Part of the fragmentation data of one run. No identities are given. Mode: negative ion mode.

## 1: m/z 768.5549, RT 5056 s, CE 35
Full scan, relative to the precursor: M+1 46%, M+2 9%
strong (>30%): 283.238 305.266
medium (5-30%): 480.371
weak (<5%): 307.342 462.388

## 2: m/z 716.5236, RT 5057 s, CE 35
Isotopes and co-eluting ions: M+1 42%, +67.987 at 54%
strong (>30%): 253.259 255.272 281.313
medium (5-30%): 282.335 283.299 452.310 480.400
weak (<5%): 284.311 453.286 478.351

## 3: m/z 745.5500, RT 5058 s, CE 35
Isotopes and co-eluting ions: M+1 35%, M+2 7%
strong (>30%): 685.687
medium (5-30%): 281.163
weak (<5%): 283.324

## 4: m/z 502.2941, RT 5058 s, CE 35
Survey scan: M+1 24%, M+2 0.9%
strong (>30%): 305.290

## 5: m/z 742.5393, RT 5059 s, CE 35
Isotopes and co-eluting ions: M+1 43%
strong (>30%): 281.295
medium (5-30%): 279.270 478.373 479.427
weak (<5%): 283.332

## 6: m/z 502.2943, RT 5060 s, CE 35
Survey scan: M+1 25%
strong (>30%): 305.277

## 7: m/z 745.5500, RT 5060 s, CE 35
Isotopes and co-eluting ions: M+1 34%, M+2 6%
strong (>30%): 685.626
medium (5-30%): 281.266 282.284
weak (<5%): 283.347

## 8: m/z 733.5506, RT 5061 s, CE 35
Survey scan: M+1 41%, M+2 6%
strong (>30%): 673.545
weak (<5%): 645.356

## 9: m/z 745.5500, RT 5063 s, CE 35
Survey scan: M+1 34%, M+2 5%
strong (>30%): 685.548
medium (5-30%): 282.294 283.344

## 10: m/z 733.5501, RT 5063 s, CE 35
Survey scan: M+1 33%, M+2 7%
strong (>30%): 673.621
medium (5-30%): 645.383 672.723
weak (<5%): 646.149

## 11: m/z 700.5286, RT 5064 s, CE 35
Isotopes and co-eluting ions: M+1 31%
strong (>30%): 279.267 280.257 436.469
medium (5-30%): 418.407 437.459
weak (<5%): 438.464 613.257 648.100 649.705

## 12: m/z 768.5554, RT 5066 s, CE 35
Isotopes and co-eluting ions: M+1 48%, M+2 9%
strong (>30%): 283.331 305.281
medium (5-30%): 306.305 480.367
weak (<5%): 307.383 462.480 481.424

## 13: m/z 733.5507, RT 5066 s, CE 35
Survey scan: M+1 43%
strong (>30%): 673.685
medium (5-30%): 672.847
weak (<5%): 645.564

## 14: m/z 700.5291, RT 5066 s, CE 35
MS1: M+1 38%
strong (>30%): 281.295
medium (5-30%): 279.244 436.322
weak (<5%): 418.369 419.362 437.460

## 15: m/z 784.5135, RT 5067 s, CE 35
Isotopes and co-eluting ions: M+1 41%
strong (>30%): 697.442 698.515
medium (5-30%): 415.332 417.342 418.308 419.381
weak (<5%): 279.208 281.270 416.701 435.471

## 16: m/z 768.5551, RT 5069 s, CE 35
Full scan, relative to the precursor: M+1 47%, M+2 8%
strong (>30%): 283.331 305.316 306.232
medium (5-30%): 480.362 481.424
weak (<5%): 469.029

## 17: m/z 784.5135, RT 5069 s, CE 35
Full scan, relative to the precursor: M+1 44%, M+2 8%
strong (>30%): 697.464 698.539
medium (5-30%): 281.261 415.357 417.331 419.334
weak (<5%): 279.177 416.365 418.313 435.310

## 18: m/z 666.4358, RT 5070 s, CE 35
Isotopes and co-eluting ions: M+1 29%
strong (>30%): 606.438

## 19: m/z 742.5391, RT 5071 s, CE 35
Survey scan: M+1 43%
strong (>30%): 281.348
medium (5-30%): 279.321 478.395
weak (<5%): 283.310 480.469

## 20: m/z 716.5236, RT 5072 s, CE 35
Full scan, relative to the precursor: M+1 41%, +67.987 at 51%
strong (>30%): 253.228 255.304 281.280
medium (5-30%): 283.327 452.306 480.521
weak (<5%): 281.952 397.139 478.320

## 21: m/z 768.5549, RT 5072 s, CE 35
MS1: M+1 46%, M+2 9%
strong (>30%): 283.302 305.283
medium (5-30%): 284.321 480.331
weak (<5%): 481.507

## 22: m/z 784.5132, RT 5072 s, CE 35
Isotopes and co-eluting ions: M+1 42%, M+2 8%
strong (>30%): 697.451 698.448
medium (5-30%): 279.282 415.255 417.366
weak (<5%): 283.257 418.190 419.180 454.249 716.536

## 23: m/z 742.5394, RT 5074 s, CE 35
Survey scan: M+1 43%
strong (>30%): 281.264
medium (5-30%): 279.329 478.423

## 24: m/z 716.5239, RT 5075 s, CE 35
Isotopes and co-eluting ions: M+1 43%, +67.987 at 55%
strong (>30%): 253.238 255.306 281.350
medium (5-30%): 452.297 480.357
weak (<5%): 397.170 478.406

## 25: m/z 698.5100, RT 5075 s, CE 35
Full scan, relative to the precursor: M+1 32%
strong (>30%): 279.338
medium (5-30%): 436.409
weak (<5%): 281.348 418.468 435.533 662.579

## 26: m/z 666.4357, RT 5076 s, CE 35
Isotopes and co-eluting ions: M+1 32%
strong (>30%): 606.382

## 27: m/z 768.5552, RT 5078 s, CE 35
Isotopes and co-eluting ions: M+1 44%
strong (>30%): 283.307 305.340
medium (5-30%): 480.383
weak (<5%): 307.358 502.326 707.555

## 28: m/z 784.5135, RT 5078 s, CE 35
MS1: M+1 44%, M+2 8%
strong (>30%): 697.435
medium (5-30%): 281.339 417.357 454.285
weak (<5%): 279.254 415.347 419.335 435.305 696.426 716.525

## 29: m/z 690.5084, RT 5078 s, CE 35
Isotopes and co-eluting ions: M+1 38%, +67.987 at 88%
strong (>30%): 227.193 255.223 283.282
medium (5-30%): 452.392 480.407
weak (<5%): 654.301

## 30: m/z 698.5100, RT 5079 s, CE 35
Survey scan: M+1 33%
strong (>30%): 279.332 436.337
medium (5-30%): 418.383
weak (<5%): 417.498

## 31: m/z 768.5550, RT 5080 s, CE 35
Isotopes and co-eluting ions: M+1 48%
strong (>30%): 283.306 305.274
medium (5-30%): 480.431

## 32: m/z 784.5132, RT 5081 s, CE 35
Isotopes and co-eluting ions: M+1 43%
strong (>30%): 697.404
medium (5-30%): 415.318 417.336
weak (<5%): 279.289 419.374 435.343 454.252 716.514

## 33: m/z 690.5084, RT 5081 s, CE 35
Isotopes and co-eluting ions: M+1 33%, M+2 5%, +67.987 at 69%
strong (>30%): 227.168 255.319
medium (5-30%): 283.313 452.409 480.477
weak (<5%): 406.452 643.821

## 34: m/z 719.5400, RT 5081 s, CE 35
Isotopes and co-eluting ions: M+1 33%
strong (>30%): 659.644
medium (5-30%): 283.221
weak (<5%): 253.189 254.148 256.268 282.284

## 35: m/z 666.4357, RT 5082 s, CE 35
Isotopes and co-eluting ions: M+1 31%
strong (>30%): 606.405
weak (<5%): 227.283

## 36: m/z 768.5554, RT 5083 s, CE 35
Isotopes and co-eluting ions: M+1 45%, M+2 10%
strong (>30%): 283.289 305.327
medium (5-30%): 480.302
weak (<5%): 707.610

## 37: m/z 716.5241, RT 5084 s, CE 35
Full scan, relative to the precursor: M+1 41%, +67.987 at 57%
strong (>30%): 253.242 255.250 281.288
medium (5-30%): 254.249 283.329 452.310 480.343
weak (<5%): 453.459 478.354

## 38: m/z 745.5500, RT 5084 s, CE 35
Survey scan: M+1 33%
strong (>30%): 685.625
medium (5-30%): 281.348 282.269
weak (<5%): 283.207

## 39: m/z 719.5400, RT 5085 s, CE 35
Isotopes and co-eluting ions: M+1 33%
strong (>30%): 659.601
medium (5-30%): 282.329 283.266
weak (<5%): 254.288 256.303 453.303 673.224

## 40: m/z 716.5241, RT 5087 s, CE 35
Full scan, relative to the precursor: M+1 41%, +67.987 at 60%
strong (>30%): 253.292 255.257 281.321
medium (5-30%): 282.261 283.276 452.437 480.301
weak (<5%): 284.355 478.274 481.299

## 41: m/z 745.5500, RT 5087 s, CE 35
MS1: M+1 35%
strong (>30%): 685.659
medium (5-30%): 282.307
weak (<5%): 280.218 284.306

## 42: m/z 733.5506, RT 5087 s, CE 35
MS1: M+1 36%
strong (>30%): 673.501
weak (<5%): 645.601 646.570

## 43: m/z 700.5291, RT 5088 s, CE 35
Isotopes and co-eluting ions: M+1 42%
strong (>30%): 279.266 280.241 436.388
medium (5-30%): 418.400 419.476 437.286 682.336
weak (<5%): 438.397 462.499 664.173

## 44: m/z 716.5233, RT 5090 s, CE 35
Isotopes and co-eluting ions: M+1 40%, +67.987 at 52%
strong (>30%): 253.244 255.255 281.281
medium (5-30%): 256.313 282.274 283.325 452.284 480.320
weak (<5%): 284.306 478.439

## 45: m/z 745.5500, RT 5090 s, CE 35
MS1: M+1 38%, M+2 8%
strong (>30%): 685.599
medium (5-30%): 281.161 282.220 283.354

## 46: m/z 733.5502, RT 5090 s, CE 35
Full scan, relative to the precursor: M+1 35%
strong (>30%): 673.649
medium (5-30%): 673.039
weak (<5%): 645.406

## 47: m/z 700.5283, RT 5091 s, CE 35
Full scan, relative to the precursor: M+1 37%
strong (>30%): 281.275
medium (5-30%): 279.341 280.269 436.376
weak (<5%): 418.357 437.401

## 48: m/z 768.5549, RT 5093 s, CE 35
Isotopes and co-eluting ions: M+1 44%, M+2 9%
strong (>30%): 283.319 305.287
medium (5-30%): 284.243 306.313 480.391 481.463
weak (<5%): 307.296

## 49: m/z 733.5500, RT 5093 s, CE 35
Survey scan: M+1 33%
strong (>30%): 673.573
medium (5-30%): 672.807
weak (<5%): 645.547 646.551

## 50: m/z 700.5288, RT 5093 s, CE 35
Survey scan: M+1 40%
strong (>30%): 281.289
medium (5-30%): 279.234 280.242 436.420
weak (<5%): 418.374

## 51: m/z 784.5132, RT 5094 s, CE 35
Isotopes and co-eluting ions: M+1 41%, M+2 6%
strong (>30%): 697.455 698.453
medium (5-30%): 281.323 415.287 417.285 419.416
weak (<5%): 279.276 418.447 435.476 716.692

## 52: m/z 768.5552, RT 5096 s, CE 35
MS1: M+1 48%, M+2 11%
strong (>30%): 283.300 305.260 306.286
medium (5-30%): 480.432 481.308
weak (<5%): 307.205

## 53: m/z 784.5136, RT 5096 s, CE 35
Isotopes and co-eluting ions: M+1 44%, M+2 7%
strong (>30%): 697.411 698.428
medium (5-30%): 415.296 417.280 454.223 455.287
weak (<5%): 279.320 418.318 419.377 716.619

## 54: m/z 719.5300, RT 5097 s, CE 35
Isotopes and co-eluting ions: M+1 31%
strong (>30%): 659.589
medium (5-30%): 281.232 283.355
weak (<5%): 255.282

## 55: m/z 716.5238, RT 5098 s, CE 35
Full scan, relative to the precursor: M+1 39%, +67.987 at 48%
strong (>30%): 253.245 281.278
medium (5-30%): 452.389 480.476
weak (<5%): 434.169 478.396

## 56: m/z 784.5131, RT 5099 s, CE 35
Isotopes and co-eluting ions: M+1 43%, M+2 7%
strong (>30%): 697.460 698.534
medium (5-30%): 281.332 417.228 454.290
weak (<5%): 283.311 415.358 418.283 419.393 435.355

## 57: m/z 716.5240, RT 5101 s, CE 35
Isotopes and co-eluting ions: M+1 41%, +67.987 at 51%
strong (>30%): 253.290 255.235 281.268
medium (5-30%): 452.310 480.446
weak (<5%): 478.287

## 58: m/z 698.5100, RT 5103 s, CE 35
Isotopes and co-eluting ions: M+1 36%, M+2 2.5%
strong (>30%): 279.259
medium (5-30%): 436.376
weak (<5%): 255.272 283.273 417.097

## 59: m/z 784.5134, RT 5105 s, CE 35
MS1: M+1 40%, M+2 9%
strong (>30%): 697.607
medium (5-30%): 281.345 417.357 454.247 696.997
weak (<5%): 415.368 419.388 435.344 716.531 748.480

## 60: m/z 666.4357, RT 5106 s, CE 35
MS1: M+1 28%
strong (>30%): 606.434
weak (<5%): 607.151

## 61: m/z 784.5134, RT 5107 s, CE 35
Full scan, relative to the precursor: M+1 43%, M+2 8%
strong (>30%): 697.485
medium (5-30%): 281.287 415.417 417.335 419.202 696.794
weak (<5%): 279.347 435.345 454.287 716.540

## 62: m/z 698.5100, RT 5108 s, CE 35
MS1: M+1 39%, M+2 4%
strong (>30%): 279.316 436.358
medium (5-30%): 281.352
weak (<5%): 253.106 418.371

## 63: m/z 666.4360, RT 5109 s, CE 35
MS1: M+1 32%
strong (>30%): 606.500
weak (<5%): 332.171

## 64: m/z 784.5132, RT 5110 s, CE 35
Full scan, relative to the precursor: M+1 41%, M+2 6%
strong (>30%): 697.548
medium (5-30%): 281.349 415.362 417.326 454.305 696.885 748.575
weak (<5%): 419.362 435.410 716.585

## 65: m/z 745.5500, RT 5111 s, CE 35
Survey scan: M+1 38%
strong (>30%): 685.664
medium (5-30%): 281.264
weak (<5%): 283.299

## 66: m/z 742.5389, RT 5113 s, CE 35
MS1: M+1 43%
strong (>30%): 281.308 282.334
medium (5-30%): 279.268 478.362 479.369
weak (<5%): 284.323

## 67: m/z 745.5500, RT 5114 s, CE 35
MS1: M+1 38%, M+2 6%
strong (>30%): 685.651
medium (5-30%): 281.352
weak (<5%): 284.239

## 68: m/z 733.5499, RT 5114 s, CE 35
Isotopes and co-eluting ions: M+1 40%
strong (>30%): 673.088 673.697
medium (5-30%): 645.464

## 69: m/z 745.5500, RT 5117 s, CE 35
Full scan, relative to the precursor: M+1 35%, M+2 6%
strong (>30%): 685.568
medium (5-30%): 281.319
weak (<5%): 283.324

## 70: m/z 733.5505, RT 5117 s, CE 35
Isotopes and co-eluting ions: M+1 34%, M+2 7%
strong (>30%): 673.524
medium (5-30%): 645.456

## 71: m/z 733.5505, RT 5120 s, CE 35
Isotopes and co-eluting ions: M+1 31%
strong (>30%): 673.617
medium (5-30%): 645.544 672.577
weak (<5%): 646.595

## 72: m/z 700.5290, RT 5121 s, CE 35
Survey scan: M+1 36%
strong (>30%): 281.267 436.324
medium (5-30%): 279.261 418.419
weak (<5%): 437.477

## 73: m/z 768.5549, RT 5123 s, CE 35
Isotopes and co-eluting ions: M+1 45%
strong (>30%): 283.299 305.277
medium (5-30%): 284.323 306.302 480.279 481.334
weak (<5%): 307.334

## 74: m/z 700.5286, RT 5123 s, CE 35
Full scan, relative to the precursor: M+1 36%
strong (>30%): 281.292
medium (5-30%): 279.275 418.466 436.480
weak (<5%): 419.428 437.409

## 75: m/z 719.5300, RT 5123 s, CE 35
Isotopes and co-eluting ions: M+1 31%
strong (>30%): 659.672
medium (5-30%): 281.312 282.348

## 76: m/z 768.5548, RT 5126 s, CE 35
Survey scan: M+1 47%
strong (>30%): 305.283
medium (5-30%): 284.341 480.445
weak (<5%): 307.285 481.408

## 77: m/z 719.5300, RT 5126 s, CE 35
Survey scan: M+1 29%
strong (>30%): 659.624
medium (5-30%): 282.322
weak (<5%): 281.352

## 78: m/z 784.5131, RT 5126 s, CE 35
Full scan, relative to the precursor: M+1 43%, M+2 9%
strong (>30%): 697.455 698.536
medium (5-30%): 281.347 415.294 417.177
weak (<5%): 279.321 413.175 418.269 419.365 435.391

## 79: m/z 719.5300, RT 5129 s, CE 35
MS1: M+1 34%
strong (>30%): 659.545
medium (5-30%): 282.269
weak (<5%): 255.322 256.317 257.319 281.343 283.290

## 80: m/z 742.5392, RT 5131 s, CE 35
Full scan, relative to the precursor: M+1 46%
strong (>30%): 281.254
medium (5-30%): 478.418
weak (<5%): 480.464

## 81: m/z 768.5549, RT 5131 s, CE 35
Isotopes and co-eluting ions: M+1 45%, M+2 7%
strong (>30%): 283.342 305.292
medium (5-30%): 480.365
weak (<5%): 281.351 332.355

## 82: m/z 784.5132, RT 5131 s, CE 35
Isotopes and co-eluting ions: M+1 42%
strong (>30%): 697.407
medium (5-30%): 281.317 417.237
weak (<5%): 279.324 415.315 419.265 435.363 454.122 716.554

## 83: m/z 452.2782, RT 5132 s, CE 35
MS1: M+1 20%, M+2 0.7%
strong (>30%): 255.291
medium (5-30%): 256.281
weak (<5%): 196.051

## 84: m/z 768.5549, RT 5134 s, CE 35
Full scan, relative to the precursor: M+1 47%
strong (>30%): 283.291 305.262
medium (5-30%): 480.321
weak (<5%): 307.258 700.394 707.489

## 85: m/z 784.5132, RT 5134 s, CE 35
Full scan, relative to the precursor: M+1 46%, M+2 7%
strong (>30%): 697.414
medium (5-30%): 415.299 417.239
weak (<5%): 279.268 419.474 435.383 454.300 716.484

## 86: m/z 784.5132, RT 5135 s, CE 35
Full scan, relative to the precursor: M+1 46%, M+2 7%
strong (>30%): 697.412 698.462
medium (5-30%): 415.210 417.310 419.313
weak (<5%): 416.193 418.357 435.334 454.307

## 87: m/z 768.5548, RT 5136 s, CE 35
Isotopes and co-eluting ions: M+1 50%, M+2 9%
strong (>30%): 305.335
medium (5-30%): 480.432
weak (<5%): 307.371 502.368 700.636 707.559

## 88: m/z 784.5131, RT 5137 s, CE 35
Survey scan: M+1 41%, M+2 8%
strong (>30%): 697.413
medium (5-30%): 417.280
weak (<5%): 279.329 415.254 419.369 435.358 716.509

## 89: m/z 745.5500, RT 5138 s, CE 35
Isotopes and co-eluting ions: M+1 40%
strong (>30%): 685.582

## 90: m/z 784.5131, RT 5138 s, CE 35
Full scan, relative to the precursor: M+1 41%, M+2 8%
strong (>30%): 697.431 698.423
medium (5-30%): 417.378 419.316
weak (<5%): 280.842 283.309 415.355 418.294 435.309 717.590

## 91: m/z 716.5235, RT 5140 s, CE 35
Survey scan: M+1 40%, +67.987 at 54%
strong (>30%): 253.228 255.247 281.277
medium (5-30%): 254.175 282.334 283.310 452.332 480.378
weak (<5%): 453.339 478.381

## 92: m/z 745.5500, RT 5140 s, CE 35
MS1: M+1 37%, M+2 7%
strong (>30%): 685.626
medium (5-30%): 281.346
weak (<5%): 283.353

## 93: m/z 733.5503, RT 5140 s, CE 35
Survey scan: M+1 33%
strong (>30%): 673.644
medium (5-30%): 672.740
weak (<5%): 645.503 646.564

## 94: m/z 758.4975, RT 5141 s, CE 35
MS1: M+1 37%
strong (>30%): 671.510
medium (5-30%): 391.223 409.272 415.163
weak (<5%): 255.294 279.310 281.277 690.364

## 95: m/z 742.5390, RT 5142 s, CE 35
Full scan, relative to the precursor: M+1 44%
strong (>30%): 281.282
medium (5-30%): 279.251 282.307 478.407 479.336
weak (<5%): 283.339

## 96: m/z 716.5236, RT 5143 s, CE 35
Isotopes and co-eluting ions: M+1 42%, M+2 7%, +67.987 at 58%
strong (>30%): 253.255 255.257 281.272
medium (5-30%): 254.142 256.222 283.332 452.332 478.397 480.337
weak (<5%): 284.165

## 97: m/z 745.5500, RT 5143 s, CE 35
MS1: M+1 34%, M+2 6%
strong (>30%): 685.568

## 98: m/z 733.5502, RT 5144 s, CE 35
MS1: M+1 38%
strong (>30%): 673.540
weak (<5%): 645.479

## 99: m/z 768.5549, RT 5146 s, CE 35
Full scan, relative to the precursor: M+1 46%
strong (>30%): 283.339 305.267
medium (5-30%): 480.326 481.563
weak (<5%): 502.674

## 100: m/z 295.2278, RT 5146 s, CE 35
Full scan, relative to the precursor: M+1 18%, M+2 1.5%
strong (>30%): 185.085 277.276
medium (5-30%): 171.127

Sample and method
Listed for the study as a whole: food metagenome, blank sample
Mass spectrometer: LTQ-FT (Thermo Fisher Scientific)
Run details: food: Cheeses (processed); organism: food metagenome
Dataset: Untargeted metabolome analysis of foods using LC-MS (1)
